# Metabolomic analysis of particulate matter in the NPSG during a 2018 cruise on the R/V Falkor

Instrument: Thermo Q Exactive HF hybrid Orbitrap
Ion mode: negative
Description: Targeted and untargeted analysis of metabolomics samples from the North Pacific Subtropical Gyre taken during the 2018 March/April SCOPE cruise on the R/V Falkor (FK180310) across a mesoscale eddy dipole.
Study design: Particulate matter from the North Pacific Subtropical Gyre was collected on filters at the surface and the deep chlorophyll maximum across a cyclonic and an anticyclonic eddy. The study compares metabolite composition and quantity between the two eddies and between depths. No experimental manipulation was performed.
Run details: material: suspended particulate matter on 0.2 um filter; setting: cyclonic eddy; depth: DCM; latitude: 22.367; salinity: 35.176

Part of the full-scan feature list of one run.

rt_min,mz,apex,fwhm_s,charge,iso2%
4.13,290.133,1.0e5,13,-,-
4.13,117.018,8.6e4,11,-,-
4.15,331.140,1.9e5,53,-,-
4.16,405.213,1.3e5,28,-,-
4.16,137.939,1.3e5,33,-,-
4.16,72.008,1.1e5,15,-,-
4.18,305.125,2.1e5,71,-,-
4.18,336.328,1.5e5,22,-,-
4.18,261.098,1.4e5,29,-,-
4.18,158.007,1.3e5,25,-,-
4.18,127.075,1.2e5,5,-,-
4.21,60.869,5.1e5,10,-,-
4.21,363.166,1.6e5,36,-,-
4.21,122.060,1.2e5,9,-,-
4.21,165.019,1.2e5,6,-,-
4.21,359.172,1.1e5,10,-,-
4.22,124.051,2.3e5,8,-,-
4.22,162.067,1.9e5,9,-,-
4.22,111.019,1.8e5,25,-,-
4.22,114.019,1.7e5,23,-,-
4.22,146.072,1.5e5,7,-,-
4.22,60.016,1.4e5,13,-,-
4.22,213.113,1.4e5,5,-,-
4.22,287.150,1.2e5,15,-,-
4.22,312.902,1.0e5,12,-,-
4.22,137.035,9.3e4,9,-,-
4.24,61.004,2.1e5,11,-,-
4.24,78.918,1.7e5,36,-,-
4.24,61.010,1.6e5,14,-,-
4.24,200.173,1.3e5,8,-,-
4.25,164.071,1.7e5,17,-,-
4.25,255.087,1.1e5,10,-,-
4.25,247.082,1.0e5,5,-,-
4.27,125.035,1.6e5,9,-,-
4.27,299.114,1.2e5,11,-,-
4.27,161.045,9.3e4,11,-,-
4.29,65.013,3.5e5,10,-,-
4.29,136.051,3.2e5,10,-,-
4.29,154.946,2.2e5,57,-,-
4.29,215.129,1.0e5,41,-,-
4.30,121.051,3.9e5,10,-,-
4.30,148.051,3.7e5,8,-,-
4.30,163.062,3.4e5,4,-,-
4.30,133.051,2.5e5,8,-,-
4.30,150.066,2.5e5,9,-,-
4.30,117.055,1.9e5,15,-,-
4.30,343.177,1.2e5,7,-,-
4.30,97.040,1.2e5,9,-,-
4.30,562.875,1.2e5,16,-,-
4.32,329.161,1.5e5,22,-,-
4.32,151.039,1.2e5,15,-,-
4.32,150.055,1.1e5,34,-,-
4.32,471.944,1.0e5,5,-,-
4.33,227.339,2.2e5,24,-,-
4.33,96.959,1.4e5,18,-,-
4.33,102.055,8.8e4,9,-,-
4.35,191.092,1.3e5,28,-,-
4.35,127.075,1.2e5,20,-,-
4.35,359.172,1.1e5,11,-,-
4.36,60.869,6.3e5,9,-,-
4.36,325.185,1.3e5,5,-,-
4.36,319.140,1.3e5,13,-,-
4.38,375.203,2.4e5,8,-,-
4.38,205.108,1.5e5,15,-,-
4.38,239.140,1.4e5,28,-,-
4.38,225.113,1.3e5,15,-,-
4.38,123.044,1.1e5,23,-,-
4.38,100.039,9.4e4,13,-,-
4.39,91.029,6.3e5,15,-,-
4.39,130.040,4.3e5,4,-,-
4.39,235.082,1.8e5,26,-,-
4.39,165.018,1.4e5,15,-,-
4.41,247.119,1.7e5,75,-,-
4.41,243.087,1.6e5,13,-,-
4.41,255.124,9.3e4,14,-,-
4.42,60.968,1.5e5,7,-,-
4.42,123.019,7.6e4,9,-,-
4.44,61.009,2.0e5,43,-,-
4.44,197.082,8.0e4,8,-,-
4.47,65.013,4.8e5,8,-,-
4.47,95.024,1.8e5,25,-,-
4.47,283.119,9.8e4,12,-,-
4.48,91.029,6.3e5,5,-,-
4.48,200.173,1.6e5,98,-,-
4.48,231.124,1.3e5,11,-,-
4.50,120.056,5.0e5,6,-,-
4.50,228.932,3.7e5,5,-,-
4.50,118.040,3.5e5,4,-,-
4.50,336.327,3.2e5,4,-,-
4.50,107.024,2.5e5,27,-,-
4.50,147.066,2.5e5,6,-,-
4.50,311.169,2.4e5,6,-,-
4.50,373.187,1.8e5,149,-,-
4.50,325.184,1.8e5,11,-,-
4.50,227.340,1.7e5,11,-,-
4.50,301.166,1.7e5,11,-,-
4.50,124.998,1.5e5,76,-,-
4.50,261.135,1.5e5,23,-,-
4.50,96.008,1.4e5,9,-,-
4.50,185.118,1.3e5,47,-,-
4.50,285.135,1.2e5,15,-,-
4.50,299.114,1.2e5,17,-,-
4.50,259.156,1.1e5,8,-,-
4.51,135.944,3.2e5,200,-,-
4.51,60.974,2.3e5,85,-,-
4.51,331.140,1.1e5,24,-,-
4.53,166.054,6.4e5,447,-,-
4.53,169.086,1.7e5,25,-,-
4.53,290.133,1.5e5,17,-,-
4.53,225.113,1.2e5,5,-,-
4.56,329.161,1.4e5,14,-,-
4.56,63.999,1.4e5,10,-,-
4.59,156.942,1.7e5,35,-,-
4.60,60.869,5.4e5,10,-,-
4.60,205.160,1.0e5,16,-,-
4.62,138.019,9.6e4,6,-,-
4.63,227.336,2.2e5,76,-,-
4.63,235.954,1.0e5,10,-,-
4.63,72.008,7.7e4,6,-,-
4.65,61.027,2.9e5,34,-,-
4.65,61.009,1.9e5,12,-,-
4.65,231.124,1.1e5,5,-,-
4.65,125.060,1.1e5,8,-,-
4.65,158.007,9.7e4,8,-,-
4.66,278.133,1.3e5,11,-,-
4.68,405.213,1.2e5,10,-,-
4.70,63.991,2.9e5,23,-,-
4.70,60.016,1.4e5,11,-,-
4.70,62.984,1.4e5,16,-,-
4.71,331.177,1.7e5,46,-,-
4.71,277.166,1.1e5,9,-,-
4.71,189.113,8.1e4,8,-,-
4.73,61.004,1.9e5,15,-,-
4.74,215.837,1.5e5,14,-,-
4.74,301.130,1.4e5,15,-,-
4.76,60.869,6.3e5,8,-,-
4.76,249.098,1.3e5,10,-,-
4.77,393.213,1.4e5,16,-,-
4.77,123.044,1.1e5,12,-,-
4.79,111.055,2.5e5,13,-,-
4.79,108.056,9.6e4,7,-,-
4.80,65.997,3.5e5,12,-,-
4.82,162.067,1.2e5,8,-,-
4.82,389.182,1.1e5,6,-,-
4.86,60.869,5.9e5,9,-,-
4.88,61.998,1.9e5,22,-,-
4.88,239.140,1.1e5,7,-,-
4.89,105.045,4.0e5,14,-,-
4.89,134.035,3.9e5,6,-,-
4.89,120.056,3.5e5,13,-,-
4.89,136.051,3.2e5,14,-,-
4.89,130.040,3.2e5,5,-,-
4.89,148.051,3.0e5,18,-,-
4.89,150.066,3.0e5,5,-,-
4.89,163.062,2.9e5,23,-,-
4.89,133.051,2.5e5,10,-,-
4.89,74.024,2.3e5,11,-,-
4.89,118.040,2.3e5,19,-,-
4.89,66.009,2.2e5,12,-,-
4.89,122.035,2.1e5,11,-,-
4.89,146.071,1.9e5,5,-,-
4.89,227.338,1.9e5,11,-,-
4.89,138.066,1.8e5,17,-,-
4.89,99.019,1.5e5,12,-,-
4.89,111.019,1.2e5,15,-,-
4.91,111.044,1.7e5,64,-,-
4.91,125.060,1.1e5,13,-,-
4.91,255.124,8.4e4,8,-,-
4.92,68.013,3.6e5,12,-,-
4.92,114.019,2.4e5,7,-,-
4.92,60.957,2.3e5,10,-,-
4.92,96.056,1.7e5,7,-,-
4.92,96.008,1.4e5,12,-,-
4.92,169.086,1.4e5,15,-,-
4.92,134.071,1.4e5,12,-,-
4.92,261.135,1.1e5,17,-,-
4.94,562.874,1.2e5,10,-,-
4.95,61.027,2.8e5,18,-,-
4.95,299.150,1.3e5,5,-,-
4.95,78.918,1.2e5,16,-,-
4.98,215.165,1.6e5,55,-,-
4.98,61.009,1.4e5,7,-,-
4.98,61.005,1.4e5,5,-,-
4.98,100.039,1.4e5,78,-,-
4.98,189.113,1.2e5,12,-,-
5.00,227.338,2.1e5,4,-,-
5.03,82.029,4.8e5,5,-,-
5.03,65.013,4.6e5,7,-,-
5.03,92.024,4.5e5,5,-,-
5.03,150.066,3.5e5,3,-,-
5.03,123.055,3.3e5,5,-,-
5.03,118.040,2.2e5,4,-,-
5.03,131.035,2.1e5,11,-,-
5.03,198.078,1.1e5,7,-,-
5.03,72.008,9.7e4,8,-,-
5.04,247.082,9.5e4,9,-,-
5.07,61.027,2.6e5,25,-,-
5.07,96.969,1.1e5,25,-,-
5.07,166.050,1.1e5,8,-,-
5.09,257.939,1.3e5,12,-,-
